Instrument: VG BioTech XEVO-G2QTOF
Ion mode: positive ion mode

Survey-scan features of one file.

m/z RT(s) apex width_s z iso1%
974.552 420 9.0e2 1 - -
465.229 420 6.5e2 2 1 25
158.003 420 6.1e2 1 1 18
516.333 421 9.9e2 1 - -
516.326 421 1.1e3 2 - -
517.334 421 6.6e2 1 - -
471.273 421 1.2e3 5 - -
265.162 421 6.8e2 1 - -
435.253 422 1.6e3 4 - -
453.263 422 1.2e3 3 - -
516.333 422 1.3e3 2 - -
471.281 422 8.0e2 1 - -
509.230 422 8.2e2 3 - -
112.017 423 7.8e2 4 - -
488.295 424 8.7e2 1 - -
453.270 424 6.3e2 1 - -
449.232 425 8.7e2 1 - -
449.224 426 5.6e2 2 - -
449.231 426 8.3e2 2 1 37
534.330 426 6.6e2 0 - -
436.261 426 6.0e2 1 - -
1015.520 427 6.8e2 3 - -
534.345 427 1.2e3 1 - -
312.205 427 6.8e2 2 - -
978.571 428 1.6e3 1 - -
534.341 428 1.2e3 2 - -
268.178 428 1.2e3 3 - -
187.096 428 6.8e2 3 - -
312.200 428 5.9e2 1 - -
527.241 428 1.6e3 4 - -
973.531 428 6.2e2 1 1 52
485.253 429 7.3e2 1 - -
283.168 430 1.1e3 1 - -
472.270 430 7.1e2 1 1 45
488.303 430 5.8e2 2 - -
506.312 430 1.1e3 3 - -
171.101 431 1.1e3 3 1 8
454.255 431 5.7e2 0 - -
283.171 431 1.6e3 2 - -
977.563 431 1.1e3 1 - -
301.180 431 9.6e2 3 - -
434.244 432 7.4e2 1 - -
158.962 433 5.9e2 2 - -
295.205 433 6.3e2 3 - -
452.254 433 9.9e2 2 - -
487.284 434 9.2e2 1 - -
955.539 434 8.8e2 1 - -
508.221 434 8.5e2 2 - -
954.518 434 9.5e2 1 - -
975.466 434 7.6e2 1 - -
452.249 434 1.2e3 4 - -
955.550 435 7.2e2 1 1 44
975.475 435 6.9e2 1 - -
416.230 435 6.4e2 1 - -
508.214 435 7.3e2 2 - -
954.536 435 1.2e3 3 - -
954.556 435 8.2e2 2 - -
512.306 435 7.2e2 1 1 14
515.323 435 7.1e2 3 1 26
487.287 435 1.0e3 2 1 34
438.272 435 5.7e2 1 - -
514.323 436 1.5e3 2 - -
434.237 436 1.1e3 2 1 42
267.174 437 6.8e2 4 - -
514.318 438 7.6e2 2 1 36
158.960 438 6.1e2 4 - -
158.003 439 6.3e2 7 - -
453.270 442 7.6e2 1 - -
527.241 443 9.6e2 1 - -
499.233 443 6.0e2 2 - -
312.204 443 1.0e3 4 - -
284.613 443 9.4e2 3 2 40
454.272 443 8.2e2 1 1 34
417.244 443 6.3e2 3 - -
1015.521 444 6.4e2 2 1 47
472.273 444 6.3e2 2 - -
294.191 444 5.9e2 2 - -
454.266 444 9.0e2 3 - -
158.002 444 6.6e2 5 - -
268.177 444 1.2e3 3 - -
534.343 444 7.8e2 2 - -
527.242 444 1.2e3 2 - -
471.273 445 1.6e3 5 - -
268.180 445 6.2e2 1 - -
516.332 446 9.1e2 2 - -
423.289 446 6.9e2 3 - -
509.230 446 7.9e2 2 1 32
177.054 446 1.9e3 4 - -
488.299 447 1.1e3 2 1 28
265.159 447 1.2e3 4 - -
149.023 447 1.8e3 3 - -
453.256 447 7.2e2 2 - -
488.298 449 6.7e2 1 - -
158.959 450 5.5e2 2 - -
112.017 451 1.2e3 25 - -
317.291 452 6.8e2 1 - -
158.002 453 5.7e2 6 - -
498.278 454 6.6e2 1 - -
112.017 455 1.2e3 13 - -
498.272 456 6.4e2 3 - -
497.258 457 9.3e2 1 - -
158.960 457 6.3e2 4 - -
417.238 459 6.3e2 1 - -
509.226 459 7.9e2 2 1 41
311.199 459 6.0e2 1 - -
436.254 460 1.2e3 3 - -
516.331 460 1.2e3 3 - -
509.230 460 1.0e3 3 1 37
453.262 460 7.9e2 3 1 30
417.236 461 5.8e2 1 1 21
451.246 461 8.6e2 1 - -
311.199 461 6.0e2 1 - -
451.246 463 5.9e2 1 - -
172.169 463 1.0e3 2 - -
435.256 463 7.6e2 2 - -
267.175 466 7.2e2 1 - -
469.258 466 5.9e2 3 1 47
433.236 467 1.1e3 3 - -
319.304 473 1.1e3 3 - -
433.238 474 1.1e3 4 1 27
516.339 476 1.1e3 2 - -
980.487 477 6.2e2 1 - -
958.579 477 7.0e2 1 - -
296.121 478 8.8e2 4 - -
943.547 478 1.6e3 3 - -
516.331 478 1.5e3 6 - -
986.599 478 1.0e3 3 1 64
123.080 478 9.9e2 3 - -
158.003 478 5.6e2 1 - -
959.564 478 7.6e2 1 - -
980.499 478 1.6e3 2 - -
258.634 478 5.6e2 2 - -
268.179 478 9.3e2 3 - -
435.254 478 9.1e2 4 - -
417.241 478 8.7e2 1 - -
170.089 478 7.3e2 3 - -
286.188 478 1.2e3 2 - -
125.095 478 1.1e3 4 - -
454.268 478 1.8e3 3 1 21
268.176 479 9.0e2 1 - -
275.606 479 6.7e2 3 - -
958.565 479 1.0e3 3 - -
510.236 479 7.0e2 2 - -
286.187 479 1.0e3 1 - -
489.303 479 7.8e2 5 - -
980.501 479 9.0e2 1 - -
942.563 480 8.3e2 1 - -
979.512 480 6.4e2 1 - -
158.003 481 6.1e2 1 - -
509.229 482 5.7e2 1 - -
267.175 483 8.1e2 2 - -
267.175 486 7.6e2 1 - -
183.081 486 1.2e3 3 1 21
158.002 488 5.6e2 1 - -
500.334 488 7.4e2 2 - -
472.306 488 6.3e2 2 - -
437.270 488 8.5e2 3 - -
431.222 489 6.0e2 3 - -
500.342 489 5.9e2 2 - -
437.265 489 7.7e2 1 - -
450.240 489 6.5e2 1 - -
453.264 491 7.5e2 2 - -
325.243 491 5.8e2 1 - -
486.284 491 9.5e2 1 - -
265.160 491 6.3e2 4 - -
283.167 492 7.4e2 3 - -
514.319 492 8.9e2 2 - -
325.237 492 1.3e3 3 - -
514.310 492 7.0e2 2 - -
486.282 492 6.6e2 1 - -
233.191 493 6.5e2 2 - -
325.233 495 6.4e2 1 - -
367.153 502 7.9e2 1 - -
261.222 503 1.0e3 4 - -
335.257 503 6.3e2 2 - -
497.311 504 6.9e2 2 - -
367.150 504 1.0e3 3 2 40
224.165 505 5.6e2 2 - -
139.987 505 5.6e2 4 - -
476.274 509 1.1e3 1 - -
476.279 510 8.3e2 2 - -
498.321 512 6.6e2 3 - -
519.328 512 1.9e3 4 - -
139.986 517 6.1e2 1 - -
90.505 518 5.7e2 1 - -
184.986 518 6.0e2 4 - -
437.263 521 1.0e3 1 - -
472.304 522 5.7e2 2 - -
437.269 523 1.3e3 4 - -
437.262 524 6.3e2 1 - -
184.985 524 6.9e2 6 - -
437.271 525 6.3e2 2 - -
224.165 525 5.6e2 3 - -
224.163 535 5.5e2 3 - -
139.987 539 6.4e2 4 - -
184.985 543 7.4e2 10 - -
224.165 544 6.3e2 2 - -
284.330 545 8.4e2 4 - -
337.275 545 6.2e2 2 - -
139.989 547 5.5e2 2 - -
224.164 548 5.8e2 5 - -
184.984 550 6.3e2 1 1 7
354.272 551 1.3e3 5 - -
553.278 551 1.2e3 4 - -
532.349 551 6.6e2 2 1 28
335.258 551 1.1e3 4 - -
554.280 552 6.3e2 1 - -
497.311 552 1.1e3 3 - -
521.351 552 5.9e2 1 - -
497.318 552 6.6e2 1 1 51
261.217 555 7.5e2 2 - -
520.340 559 8.4e2 3 - -
111.520 561 5.5e2 6 - -
623.246 563 5.6e2 2 - -
623.253 564 6.6e2 3 - -
224.164 565 5.6e2 9 - -
224.164 570 6.4e2 6 - -
111.521 573 6.6e2 7 - -
354.407 576 8.7e2 4 - -
224.162 577 5.9e2 1 - -
90.505 578 5.7e2 3 - -
224.164 581 6.8e2 3 - -
224.163 585 6.5e2 4 - -
224.165 589 5.7e2 2 - -
496.339 591 1.1e3 4 - -
522.359 594 5.5e2 3 1 29
522.354 594 6.1e2 4 1 26
224.164 594 7.1e2 8 - -
421.274 599 5.5e2 3 - -
184.985 601 1.1e3 17 - -
673.223 601 7.5e2 1 - -
675.216 601 6.4e2 1 - -
674.224 601 7.0e2 2 - -
645.229 601 6.0e2 1 - -
673.203 601 8.2e2 1 - -
691.227 602 7.1e2 1 - -
642.235 602 1.5e3 3 - -
687.231 602 6.3e2 1 - -
621.271 602 1.7e3 3 1 42
659.242 602 6.2e2 1 - -
669.257 603 9.9e2 2 1 29
674.215 603 7.1e2 4 - -
673.215 603 1.3e3 3 - -
675.227 603 1.3e3 3 - -
691.221 603 9.3e2 2 - -
659.214 604 8.3e2 2 - -
224.164 604 6.9e2 3 - -
637.257 604 5.7e2 1 - -
90.505 605 7.5e2 6 - -
149.023 606 8.8e2 4 - -
224.164 606 7.2e2 2 1 14
90.506 607 6.2e2 4 - -
224.164 613 9.8e2 14 - -
283.264 614 6.7e2 3 - -
90.505 618 5.5e2 3 - -
139.987 621 7.6e2 4 - -
90.506 623 7.0e2 2 - -
184.985 623 9.4e2 7 - -
623.256 623 6.6e2 2 1 37
283.260 623 6.5e2 3 - -
90.506 627 6.6e2 3 - -
283.264 627 8.2e2 4 - -
283.259 628 6.0e2 1 - -
173.132 629 5.7e2 4 - -
90.503 632 5.7e2 1 - -
111.521 633 6.6e2 3 - -
283.265 636 7.9e2 5 - -
90.505 636 6.4e2 1 - -
623.243 637 5.8e2 2 - -
623.254 637 7.5e2 3 - -
184.988 639 6.4e2 1 - -
224.165 640 7.7e2 4 - -
90.506 641 6.2e2 6 - -
283.265 641 6.5e2 2 1 24
224.162 642 8.9e2 2 - -
90.507 643 7.6e2 4 - -
184.986 643 9.9e2 8 - -
139.988 643 7.2e2 5 - -
111.521 644 7.2e2 5 - -
90.505 645 6.2e2 3 - -
623.283 648 7.2e2 1 - -
283.263 648 6.4e2 4 - -
1214.538 648 6.7e2 2 - -
284.267 651 6.3e2 1 - -
570.598 652 7.9e2 2 - -
255.232 652 6.7e2 6 - -
617.421 652 6.2e2 2 1 54
284.271 653 5.6e2 1 - -
639.281 653 1.5e3 4 - -
153.127 654 5.6e2 7 - -
640.286 654 8.8e2 3 1 26
249.254 654 5.6e2 1 1 23
297.239 654 6.4e2 2 - -
459.312 654 5.8e2 1 - -
640.281 654 1.0e3 2 - -
526.431 654 6.0e2 1 - -
653.439 656 6.2e2 2 1 29
225.165 656 7.9e2 2 - -
279.230 656 1.0e3 3 - -
284.263 656 5.8e2 3 - -
609.270 656 1.8e3 3 1 36
635.419 656 6.3e2 2 - -
581.400 656 7.4e2 2 1 42
163.111 656 6.0e2 4 - -
317.210 656 1.1e3 4 1 22
167.106 656 7.7e2 2 - -
299.200 656 6.3e2 1 - -
171.148 656 5.9e2 2 - -
615.409 657 1.5e3 2 - -
383.257 657 1.1e3 3 - -
591.388 657 5.7e2 5 - -
633.413 657 1.5e3 3 1 52
381.243 657 7.9e2 4 1 40
233.154 657 8.2e2 2 - -
601.418 657 7.8e2 2 1 29
623.271 657 6.5e2 1 - -
547.360 657 6.4e2 4 - -
249.255 657 5.6e2 1 - -
620.264 657 1.2e3 4 - -
421.350 657 6.5e2 1 - -
503.335 657 5.6e2 1 - -
459.308 657 9.2e2 3 - -
226.182 657 5.6e2 1 - -
163.110 658 6.3e2 2 - -
615.403 658 1.0e3 1 - -
249.259 658 6.2e2 2 - -
149.023 658 1.1e3 7 - -
482.406 658 7.4e2 3 1 28
637.256 658 5.6e2 1 - -
421.355 658 6.4e2 7 - -
671.285 658 6.8e2 2 - -
415.282 658 5.9e2 6 - -
607.271 659 6.3e2 2 1 50
377.326 659 1.0e3 4 1 22
459.316 659 6.5e2 1 - -
503.338 659 6.0e2 1 - -
653.250 659 9.0e2 1 - -
669.296 659 9.5e2 1 1 44
669.285 660 1.0e3 1 - -
284.267 660 9.3e2 4 - -
226.180 660 8.9e2 2 - -
459.309 660 7.4e2 1 - -
607.247 660 7.0e2 1 - -
639.271 660 1.5e3 1 - -
669.294 660 9.0e2 1 1 43
284.264 660 8.3e2 1 - -
777.262 660 1.1e3 2 1 52
731.140 660 7.8e2 2 - -
710.211 661 6.8e2 2 - -
281.248 661 1.4e3 12 - -
693.183 661 1.0e3 2 - -
675.222 661 9.4e2 2 1 33
777.249 661 1.5e3 2 - -
240.161 661 5.5e2 3 - -
778.243 661 6.1e2 2 - -
171.148 661 8.1e2 6 - -
225.163 662 7.6e2 1 - -
102.127 662 1.1e3 6 - -
620.273 662 1.2e3 1 - -
225.172 662 8.4e2 1 - -
413.361 662 6.0e2 2 - -
226.179 662 9.1e2 4 - -
158.116 663 6.0e2 3 - -
356.352 663 5.8e2 3 - -
669.293 663 1.0e3 1 - -
624.266 664 5.6e2 1 - -
225.168 664 1.3e3 8 - -
240.162 664 7.0e2 1 - -
626.290 664 6.9e2 1 - -
146.980 664 6.6e2 7 - -
181.123 664 1.1e3 2 - -
599.410 664 1.0e3 2 - -
270.280 665 1.8e3 2 - -
226.175 665 6.3e2 1 - -
626.272 665 1.4e3 2 - -
667.280 665 1.1e3 1 1 38
653.253 665 7.6e2 1 - -
660.231 665 6.6e2 5 1 24
153.137 665 5.7e2 1 - -
654.308 665 5.6e2 1 - -
1240.557 665 8.4e2 1 - -
235.182 665 6.5e2 1 - -
659.234 665 1.3e3 1 - -
1279.513 665 6.5e2 1 - -
687.269 666 1.1e3 2 - -
1279.489 666 8.1e2 3 1 64
659.227 666 1.7e3 1 - -
1240.534 666 1.2e3 1 - -
636.259 666 1.2e3 2 - -
638.269 666 7.1e2 2 - -
1245.540 666 7.7e2 1 - -
1279.500 666 7.4e2 1 - -
635.244 666 5.8e2 1 - -
637.267 666 1.8e3 3 - -
651.271 666 1.1e3 1 - -
1257.531 666 8.2e2 1 - -
281.132 666 6.6e2 1 - -
622.220 667 8.4e2 1 - -
655.280 667 7.1e2 1 - -
671.265 667 6.5e2 2 - -
